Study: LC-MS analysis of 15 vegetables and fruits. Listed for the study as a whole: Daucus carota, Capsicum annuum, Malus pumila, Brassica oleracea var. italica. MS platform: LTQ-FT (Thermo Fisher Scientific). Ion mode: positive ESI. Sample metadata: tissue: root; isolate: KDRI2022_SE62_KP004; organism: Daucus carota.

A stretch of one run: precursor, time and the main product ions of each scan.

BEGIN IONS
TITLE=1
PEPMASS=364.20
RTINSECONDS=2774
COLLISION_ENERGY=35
111.00 12
148.86 8
166.93 100
169.14 3
218.29 2
240.75 3
283.09 6
300.40 2
301.04 3
319.02 5
322.95 3
328.36 5
336.06 2
346.59 43
END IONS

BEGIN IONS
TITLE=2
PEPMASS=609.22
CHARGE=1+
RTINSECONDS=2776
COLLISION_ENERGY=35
363.02 21
421.32 21
449.43 20
451.40 20
457.29 15
485.19 14
491.49 15
540.97 14
545.52 24
566.51 14
567.28 20
574.88 20
592.96 100
602.75 32
END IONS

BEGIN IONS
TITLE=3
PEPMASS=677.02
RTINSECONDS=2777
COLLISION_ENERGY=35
437.01 30
457.70 24
459.33 29
499.19 31
596.53 31
597.29 37
603.69 100
604.34 29
613.34 27
632.51 31
634.51 23
640.44 54
658.28 28
659.23 49
END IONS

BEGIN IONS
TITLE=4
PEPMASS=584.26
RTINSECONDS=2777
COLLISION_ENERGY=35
273.71 4
388.24 2
401.11 7
419.29 19
437.17 19
473.24 4
503.92 2
547.76 3
548.36 45
565.50 13
566.18 100
567.00 2
568.03 3
END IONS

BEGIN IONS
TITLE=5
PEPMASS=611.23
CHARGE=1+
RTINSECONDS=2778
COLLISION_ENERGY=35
189.26 20
244.99 17
313.18 26
435.17 18
449.22 18
479.21 26
494.36 18
497.30 19
522.33 69
554.29 17
567.28 20
574.96 100
592.71 59
593.50 49
END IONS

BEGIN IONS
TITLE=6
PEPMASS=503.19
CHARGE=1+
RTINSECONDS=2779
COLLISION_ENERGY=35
161.04 9
162.97 14
175.02 23
291.03 23
309.33 9
311.11 34
323.11 100
325.25 39
341.09 29
440.12 12
472.88 18
485.24 29
486.38 9
494.26 8
END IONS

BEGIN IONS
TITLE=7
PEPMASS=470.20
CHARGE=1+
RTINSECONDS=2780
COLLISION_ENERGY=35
144.88 8
176.90 100
321.00 12
338.54 13
339.23 20
452.27 3
END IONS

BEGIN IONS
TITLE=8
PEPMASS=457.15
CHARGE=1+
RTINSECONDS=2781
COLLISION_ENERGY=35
371.10 5
411.18 3
413.14 100
439.26 8
END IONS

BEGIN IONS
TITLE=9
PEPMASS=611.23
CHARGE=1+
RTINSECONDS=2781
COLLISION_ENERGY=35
395.06 30
400.96 48
403.16 37
405.38 31
464.86 56
465.60 21
490.60 25
522.65 25
523.33 30
540.35 24
568.67 25
575.84 62
590.10 64
593.93 100
END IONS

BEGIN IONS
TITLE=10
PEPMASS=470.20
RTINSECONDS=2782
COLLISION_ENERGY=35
144.95 7
177.05 100
308.20 3
321.07 5
338.02 6
339.04 21
341.29 3
434.16 4
451.71 2
END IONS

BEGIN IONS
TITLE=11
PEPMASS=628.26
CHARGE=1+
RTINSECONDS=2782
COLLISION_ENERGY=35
345.12 14
386.52 13
466.09 14
521.37 41
545.61 17
547.91 11
557.27 18
583.06 11
585.43 12
592.94 35
599.62 13
610.48 100
611.21 39
619.41 11
END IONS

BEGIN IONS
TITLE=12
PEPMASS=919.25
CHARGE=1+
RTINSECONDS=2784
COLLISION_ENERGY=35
287.02 100
END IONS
